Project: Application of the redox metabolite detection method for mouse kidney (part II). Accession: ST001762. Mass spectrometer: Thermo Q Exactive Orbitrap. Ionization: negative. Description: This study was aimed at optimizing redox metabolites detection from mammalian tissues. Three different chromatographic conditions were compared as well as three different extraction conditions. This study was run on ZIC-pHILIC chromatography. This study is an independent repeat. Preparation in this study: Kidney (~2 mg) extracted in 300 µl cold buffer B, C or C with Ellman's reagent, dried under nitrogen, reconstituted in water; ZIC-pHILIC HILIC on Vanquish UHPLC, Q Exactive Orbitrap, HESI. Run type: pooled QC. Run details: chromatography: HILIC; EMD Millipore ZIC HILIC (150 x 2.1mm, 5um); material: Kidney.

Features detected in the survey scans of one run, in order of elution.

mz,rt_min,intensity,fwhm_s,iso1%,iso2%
363.074,9.18,1.4e5,4,-,-
229.976,9.18,1.3e5,11,-,-
231.098,9.18,1.2e5,4,-,-
631.142,9.18,1.2e5,13,-,-
333.077,9.18,1.1e5,4,-,-
321.046,9.18,1.1e5,6,-,-
84.009,9.20,4.9e5,111,-,-
127.051,9.20,3.1e5,16,-,-
406.009,9.20,3.0e5,10,-,-
383.047,9.20,1.6e5,4,-,-
224.083,9.20,1.6e5,4,-,-
521.033,9.20,1.5e5,10,-,-
286.978,9.20,1.2e5,4,-,-
227.071,9.20,1.0e5,4,-,-
249.170,9.20,9.9e4,4,-,-
251.026,9.20,9.6e4,4,-,-
221.182,9.20,9.3e4,4,-,-
624.068,9.22,5.9e4,10,-,-
838.140,9.23,4.4e5,13,-,-
79.957,9.23,4.3e5,12,-,-
166.054,9.23,2.7e5,25,-,-
164.000,9.23,2.7e5,16,-,-
262.153,9.23,1.7e5,6,-,-
265.148,9.23,1.5e5,4,-,-
223.028,9.23,1.2e5,4,-,-
501.046,9.23,1.2e5,4,-,-
323.062,9.23,1.0e5,4,-,-
319.048,9.23,9.9e4,4,-,-
279.233,9.23,9.5e4,4,-,-
378.073,9.23,9.2e4,4,-,-
220.147,9.23,8.6e4,4,-,-
334.045,9.23,8.3e4,6,-,-
616.015,9.23,7.8e4,3,-,-
456.086,9.24,4.7e5,18,24,-
108.012,9.25,1.7e5,9,-,-
376.041,9.25,9.2e4,4,-,-
294.179,9.25,8.7e4,4,-,-
341.052,9.25,8.3e4,4,-,-
263.957,9.25,8.0e4,4,-,-
522.034,9.25,7.9e4,4,-,-
